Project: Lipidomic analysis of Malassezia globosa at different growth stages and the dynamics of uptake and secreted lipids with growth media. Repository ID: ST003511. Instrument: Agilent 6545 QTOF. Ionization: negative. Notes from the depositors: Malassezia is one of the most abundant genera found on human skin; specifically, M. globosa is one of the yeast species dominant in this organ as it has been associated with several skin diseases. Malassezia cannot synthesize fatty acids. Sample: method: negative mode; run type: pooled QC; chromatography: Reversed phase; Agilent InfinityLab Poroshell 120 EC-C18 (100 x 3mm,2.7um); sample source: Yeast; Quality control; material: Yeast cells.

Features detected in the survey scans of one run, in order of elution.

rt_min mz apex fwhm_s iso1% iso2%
1.25 1328.282 1.3e3 4 44 -
1.25 810.352 1.2e3 2 - -
1.25 810.415 1.2e3 2 - -
1.26 719.458 3.1e3 5 - -
1.26 734.477 2.3e3 5 37 -
1.26 404.358 1.6e3 3 - -
1.26 404.335 1.5e3 4 - -
1.26 1230.848 1.4e3 3 - -
1.26 407.949 1.2e3 2 - -
1.26 866.577 1.1e3 2 - -
1.26 817.433 1.1e3 3 - -
1.26 479.284 3.4e3 9 22 -
1.26 492.298 3.1e3 3 47 -
1.26 265.148 2.6e3 7 18 -
1.26 877.491 1.6e3 4 - -
1.26 496.297 1.2e3 6 - -
1.26 879.491 1.1e3 3 - -
1.26 810.066 1.1e3 2 - -
1.27 504.298 3.1e3 4 48 -
1.27 898.607 2.6e3 2 59 29
1.27 823.556 2.5e3 4 - -
1.27 309.175 2.0e3 8 - -
1.27 570.296 1.4e3 4 - -
1.27 705.443 1.2e3 5 - -
1.27 542.298 1.2e3 5 - -
1.27 569.295 1.1e3 6 - -
1.27 497.294 2.8e3 6 - -
1.27 452.292 2.8e3 7 - -
1.27 495.296 1.9e3 6 - -
1.27 337.207 1.8e3 5 - -
1.27 594.300 1.6e3 7 - -
1.27 566.294 1.5e3 6 - -
1.27 558.291 1.1e3 5 - -
1.28 939.632 2.7e3 2 47 -
1.28 523.289 2.4e3 4 - -
1.28 981.607 2.2e3 3 79 -
1.28 521.294 2.1e3 1 - -
1.28 595.293 2.0e3 5 - -
1.28 839.588 1.7e3 4 - -
1.28 421.228 1.6e3 6 - -
1.28 494.298 1.4e3 6 - -
1.28 942.632 1.2e3 2 63 -
1.28 543.295 1.2e3 3 - -
1.28 574.201 3.2e3 3 43 95
1.28 1318.877 2.5e3 3 99 52
1.28 574.272 2.4e3 2 53 -
1.28 928.598 2.2e3 3 62 -
1.28 770.489 2.1e3 2 - -
1.28 565.301 1.4e3 3 - -
1.28 501.302 1.0e3 3 - -
1.29 910.587 3.4e3 2 69 -
1.29 564.317 2.5e3 3 45 -
1.29 132.013 2.3e3 5 - -
1.29 562.302 2.0e3 4 - -
1.29 967.629 1.9e3 3 63 -
1.29 979.605 1.1e3 2 - -
1.29 588.327 1.1e3 3 - -
1.29 361.241 1.1e3 8 - -
1.29 616.317 3.2e3 3 41 -
1.29 133.010 3.0e3 5 - -
1.29 521.312 2.8e3 3 - -
1.29 131.014 2.5e3 6 - -
1.29 139.007 2.4e3 7 - -
1.29 742.459 2.0e3 3 53 -
1.29 892.578 1.5e3 3 67 -
1.29 561.312 1.5e3 2 - -
1.29 498.295 1.2e3 6 - -
1.29 980.606 1.1e3 2 - -
1.29 774.466 1.1e3 3 75 -
1.29 112.006 1.1e3 3 - -
1.30 907.608 2.4e3 3 69 -
1.30 589.318 2.3e3 3 - -
1.30 576.228 2.3e3 2 41 -
1.30 204.017 1.9e3 5 - -
1.30 475.269 1.6e3 3 - -
1.30 519.314 1.4e3 3 - -
1.31 157.016 1.6e3 5 - -
1.31 813.554 1.2e3 7 79 -
1.31 203.017 1.2e3 2 - -
1.32 205.014 2.3e3 4 - -
1.32 311.223 2.0e3 7 - -
1.32 561.394 1.8e3 2 - -
1.32 337.240 1.6e3 3 - -
1.32 406.268 1.2e3 4 - -
1.32 521.289 1.0e3 2 - -
1.33 577.376 1.1e3 3 - -
1.33 287.223 1.4e3 5 - -
1.34 447.313 1.7e3 5 - -
1.34 492.334 1.2e3 2 45 -
1.34 313.239 3.0e3 7 - -
1.34 172.830 1.4e3 3 - -
1.36 553.314 1.5e3 2 23 -
1.36 121.041 1.1e3 8 - -
1.37 909.623 3.1e3 3 65 23
1.37 840.601 2.9e3 3 65 21
1.37 395.245 1.3e3 2 - -
1.37 497.316 1.2e3 6 - -
1.37 698.469 1.1e3 3 - -
1.38 887.616 2.8e3 3 55 31
1.38 758.505 2.6e3 3 59 -
1.38 519.331 2.1e3 4 - -
1.38 475.323 2.0e3 3 - -
1.38 772.521 1.7e3 3 54 -
1.38 500.300 1.1e3 3 - -
1.38 469.293 1.1e3 4 - -
1.38 504.316 1.1e3 2 - -
1.38 744.491 2.2e3 3 44 -
1.38 195.139 2.2e3 3 22 -
1.38 468.290 2.1e3 4 - -
1.38 434.344 1.5e3 2 - -
1.38 530.211 1.4e3 5 - -
1.38 873.619 1.4e3 3 65 -
1.38 213.150 1.3e3 4 - -
1.38 433.260 1.2e3 5 - -
1.38 182.989 1.1e3 3 - -
1.38 545.328 1.1e3 3 - -
1.39 572.327 2.0e3 3 - -
1.39 521.330 1.6e3 3 - -
1.39 532.237 1.2e3 3 54 -
1.39 568.177 1.1e3 4 - -
1.40 925.651 1.5e3 3 72 40
1.40 517.290 1.3e3 4 - -
1.41 799.573 1.2e3 2 45 -
1.41 354.267 1.2e3 2 - -
1.41 470.284 1.2e3 4 - -
1.41 566.180 1.1e3 3 - -
1.41 445.255 1.0e3 1 - -
1.41 854.504 1.0e3 2 55 -
1.41 493.319 2.8e3 3 27 -
1.41 449.293 1.7e3 3 - -
1.41 205.014 1.5e3 5 - -
1.41 554.209 1.4e3 3 - -
1.41 499.198 1.2e3 2 - -
1.41 427.263 1.0e3 3 - -
1.42 513.196 3.1e3 2 33 -
1.42 835.391 1.7e3 2 67 -
1.42 354.230 1.3e3 4 - -
1.42 555.205 1.8e3 3 54 56
1.42 528.210 1.2e3 3 - -
1.42 527.212 1.1e3 2 - -
1.43 529.206 2.0e3 3 - -
1.44 125.900 2.5e3 7 - -
1.44 490.354 1.4e3 4 - -
1.44 167.836 1.4e3 6 - -
1.46 497.350 1.2e3 4 - -
1.46 389.271 3.1e3 3 - -
1.46 426.267 1.4e3 3 - -
1.46 146.965 1.2e3 6 - -
1.48 223.798 1.4e3 4 - -
1.49 155.874 1.1e3 6 - -
1.51 194.083 1.5e3 3 - -
1.51 854.579 1.1e3 6 75 -
1.53 350.127 1.1e3 3 - -
1.53 263.166 1.1e3 2 - -
1.54 745.440 2.8e3 3 45 -
1.54 287.222 2.6e3 3 - -
1.54 266.183 2.1e3 3 - -
1.54 553.286 1.9e3 2 38 -
1.54 507.279 1.6e3 3 - -
1.54 127.113 1.5e3 3 - -
1.54 233.155 1.5e3 3 - -
1.54 147.009 1.4e3 2 - -
1.54 769.491 1.2e3 3 74 -
1.54 912.597 1.1e3 3 - -
1.54 551.306 1.1e3 4 36 -
1.54 577.285 1.1e3 4 56 -
1.54 287.224 3.0e3 2 - -
1.54 843.564 2.7e3 4 57 27
1.54 896.556 2.5e3 2 - -
1.54 550.282 2.2e3 4 - -
1.54 1345.787 2.1e3 2 75 36
1.54 909.514 1.9e3 3 66 29
1.54 985.677 1.8e3 2 62 -
1.54 363.048 1.7e3 3 - -
1.54 525.291 1.6e3 3 - -
1.54 950.599 1.3e3 3 85 -
1.54 365.046 1.2e3 3 - -
1.54 911.601 1.1e3 3 - -
1.54 528.312 1.1e3 3 - -
1.55 134.037 3.1e3 4 - -
1.55 478.288 2.3e3 4 - -
1.55 520.292 1.9e3 4 - -
1.55 933.485 1.4e3 2 32 38
1.55 575.292 1.2e3 3 - -
1.55 818.527 1.2e3 2 42 -
1.55 538.355 1.2e3 3 - -
1.55 548.292 1.2e3 4 - -
1.55 723.414 1.1e3 3 57 -
1.56 293.179 2.8e3 3 - -
1.56 375.043 1.8e3 3 - -
1.56 309.176 1.7e3 2 - -
1.56 337.206 1.5e3 3 - -
1.56 121.029 1.4e3 3 - -
1.56 542.279 1.3e3 4 - -
1.56 593.293 1.1e3 4 - -
1.56 353.201 1.1e3 3 - -
1.56 775.484 2.7e3 3 49 23
1.56 503.263 2.6e3 4 - -
1.56 551.285 2.2e3 4 50 -
1.56 521.296 1.9e3 4 - -
1.56 606.328 1.5e3 4 - -
1.56 533.175 1.3e3 3 - -
1.56 508.330 1.2e3 3 - -
1.56 449.327 1.1e3 3 - -
1.57 139.007 2.6e3 3 - -
1.57 421.228 2.1e3 4 36 -
1.57 311.224 2.0e3 6 34 -
1.57 535.173 1.5e3 3 37 -
1.57 309.174 1.2e3 4 - -
1.57 522.295 1.6e3 4 - -
1.57 115.920 1.2e3 4 - -
1.57 381.233 1.2e3 4 - -
1.57 571.140 1.1e3 4 - -
1.57 521.330 1.0e3 4 - -
1.58 377.271 2.8e3 2 20 -
1.58 170.833 2.7e3 14 - -
1.58 596.117 1.2e3 3 35 -
1.61 109.041 2.0e3 4 - -
1.62 447.313 1.7e3 4 - -
1.63 123.902 3.4e3 27 - -
1.63 116.025 1.4e3 4 - -
1.63 157.871 1.2e3 3 - -
1.65 202.020 1.2e3 11 - -
1.66 155.874 1.3e3 7 - -
1.66 511.329 1.2e3 3 - -
1.67 220.027 1.1e3 9 - -
1.68 146.964 1.1e3 2 - -
1.70 982.990 2.8e3 14 - -
1.74 203.017 1.6e3 8 - -
1.74 356.282 1.2e3 2 - -
1.75 504.370 1.5e3 3 - -
1.75 465.287 1.4e3 3 31 -
1.76 419.282 1.0e3 2 - -
1.78 497.313 1.7e3 3 37 -
1.78 167.836 1.4e3 4 - -
1.78 157.016 1.3e3 3 - -
1.78 221.800 1.1e3 14 - -
1.78 223.798 1.3e3 15 - -
1.79 169.834 2.2e3 6 - -
1.79 607.351 1.2e3 3 44 -
1.81 171.831 2.0e3 2 - -
1.82 176.020 1.3e3 6 - -
1.83 449.329 2.0e3 10 37 -
1.86 481.300 2.5e3 4 - -
1.86 479.301 2.3e3 4 - -
1.86 478.304 1.2e3 3 - -
1.86 369.266 1.1e3 3 - -
1.86 542.298 1.1e3 3 - -
1.87 805.561 2.4e3 3 59 29
1.87 438.335 1.6e3 4 - -
1.87 265.148 2.8e3 2 - -
1.87 339.201 2.7e3 3 36 -
1.87 427.263 2.5e3 3 38 33
1.87 229.181 2.2e3 2 - -
1.87 172.830 2.0e3 11 - -
1.87 293.179 1.8e3 3 28 -
1.87 305.105 1.6e3 2 32 -
1.87 459.274 1.3e3 4 40 -
1.87 139.007 1.3e3 4 - -
1.87 551.299 1.1e3 3 - -
1.88 315.255 2.0e3 4 - -
1.88 421.228 1.3e3 3 - -
1.88 390.274 1.2e3 4 - -
1.88 434.297 1.1e3 3 - -
1.88 480.302 1.1e3 3 - -
1.88 337.206 1.0e3 3 - -
1.89 343.250 1.1e3 3 - -
1.89 811.575 1.6e3 3 51 -
1.90 447.313 2.8e3 4 - -
1.90 313.079 1.4e3 2 - -
1.91 119.025 1.3e3 2 - -
1.92 174.828 1.5e3 2 - -
1.93 203.017 1.3e3 5 - -
1.94 114.936 1.1e3 3 - -
1.95 168.836 2.0e3 4 - -
1.97 132.013 2.0e3 4 - -
1.97 982.990 1.8e3 5 - -
1.97 284.269 1.0e3 3 - -
2.00 449.245 1.5e3 2 - -
2.00 476.264 1.4e3 2 - -
2.01 337.207 3.2e3 5 - -
2.01 514.330 1.3e3 6 - -
2.02 713.520 2.6e3 2 65 -
2.02 313.167 2.2e3 3 - -
2.02 527.299 1.8e3 3 - -
2.02 397.228 1.8e3 5 - -
2.02 123.012 1.6e3 3 - -
2.02 829.593 1.5e3 4 - -
2.02 1220.839 1.4e3 5 - -
2.02 689.447 1.4e3 4 - -
2.02 311.223 1.1e3 4 - -
2.02 881.581 1.1e3 4 - -
2.02 236.097 1.1e3 3 - -
2.02 849.568 1.1e3 5 - -
2.02 852.569 3.3e3 3 74 -
2.02 381.232 2.5e3 5 - -
2.02 533.293 2.3e3 4 - -
2.02 549.302 1.9e3 5 - -
2.02 491.211 1.5e3 4 - -
2.02 298.157 1.4e3 4 - -
2.02 831.560 1.4e3 4 79 -
2.02 491.306 1.1e3 1 - -
2.03 507.294 3.3e3 4 - -
2.03 139.007 2.8e3 5 - -
2.03 275.169 2.6e3 5 - -
2.03 303.201 2.0e3 4 - -
2.03 1253.865 2.0e3 4 - -
2.03 511.294 1.9e3 3 51 -
2.03 478.304 1.8e3 7 - -
2.03 719.483 1.4e3 5 - -
2.03 879.581 1.3e3 4 - -
2.03 529.304 1.3e3 4 - -
2.03 1629.096 1.1e3 4 64 -
2.03 593.295 1.1e3 8 - -
2.03 388.539 1.1e3 4 - -
2.03 550.291 3.3e3 4 - -
2.03 489.184 2.8e3 2 29 78
2.03 480.303 2.7e3 5 - -
2.03 506.298 2.7e3 4 - -
2.03 532.296 2.6e3 3 - -
2.03 826.590 2.5e3 4 - -
2.03 504.300 2.5e3 4 - -
2.03 1213.819 2.5e3 4 87 38
2.03 792.568 2.2e3 3 - -
2.03 368.246 2.1e3 2 32 -
2.03 477.285 1.8e3 4 - -
2.03 448.308 1.8e3 4 - -
2.03 577.303 1.7e3 4 - -
2.03 477.305 1.5e3 4 - -
2.03 554.302 1.5e3 3 - -
2.03 854.583 1.4e3 4 63 -
2.03 527.151 1.4e3 6 - -
2.03 524.290 1.4e3 4 - -
2.03 388.477 1.3e3 3 - -
2.03 1252.865 1.3e3 4 - -
2.03 880.583 1.2e3 4 - -
2.03 441.256 1.2e3 5 - -
2.03 1312.287 1.1e3 3 - -
2.03 548.307 1.0e3 6 - -
2.04 821.535 3.2e3 4 57 -
2.04 506.296 3.1e3 4 - -
2.04 476.301 3.0e3 4 - -
2.04 1182.862 2.8e3 3 - -
2.04 471.271 2.7e3 5 48 49
2.04 791.566 2.5e3 4 - -
2.04 498.289 2.4e3 6 49 20
2.04 555.298 2.1e3 3 - -
2.04 509.290 2.0e3 4 - -
2.04 508.295 2.0e3 4 - -
2.04 850.572 1.5e3 4 - -
2.04 841.619 1.3e3 3 - -
2.04 510.295 1.3e3 3 - -
2.04 294.183 1.2e3 5 - -
2.04 845.500 1.2e3 4 - -
2.04 503.307 1.1e3 5 - -
2.04 1209.855 1.1e3 3 95 54
2.04 497.292 1.1e3 5 - -
2.04 327.183 2.2e3 4 - -
2.04 353.202 2.1e3 5 - -
2.04 321.211 1.9e3 5 - -
2.04 462.292 1.6e3 5 - -
2.04 1254.867 1.6e3 4 - -
2.04 526.301 1.3e3 5 - -
2.04 525.153 1.2e3 5 - -
2.04 799.574 1.0e3 3 - -
2.05 479.301 3.3e3 6 - -
2.05 718.483 3.2e3 4 - -
2.05 553.298 1.8e3 4 - -
2.05 395.265 1.5e3 4 - -
2.05 405.277 1.4e3 3 - -
2.05 460.278 1.3e3 7 - -
2.05 857.593 1.0e3 2 - -
2.05 732.498 2.6e3 4 34 -
2.05 851.570 1.9e3 4 - -
2.05 1219.835 1.8e3 4 - -
2.05 456.288 1.2e3 4 - -
2.05 115.921 1.1e3 8 - -
2.06 457.274 2.1e3 4 45 -
2.06 132.922 1.4e3 2 - -
2.06 425.259 1.3e3 5 - -
2.06 382.260 1.0e3 2 - -
2.07 459.274 2.6e3 6 - -
2.07 461.290 1.3e3 5 - -
2.07 542.297 1.2e3 8 - -
2.07 541.300 1.1e3 6 - -
2.07 266.152 1.1e3 6 - -
2.08 772.485 1.4e3 2 - -
2.08 786.502 1.1e3 2 - -
2.08 524.306 1.1e3 3 - -
2.08 369.266 1.0e3 3 - -
2.08 343.286 1.7e3 3 23 -
2.08 496.285 1.5e3 2 - -
2.09 574.303 1.1e3 3 - -
2.09 107.025 1.7e3 2 - -
2.09 505.279 1.2e3 2 - -
2.10 523.303 2.0e3 3 - -
2.10 241.182 1.1e3 3 - -
2.12 341.251 1.2e3 3 - -
2.15 116.025 1.4e3 2 - -
2.18 447.313 2.3e3 4 44 -
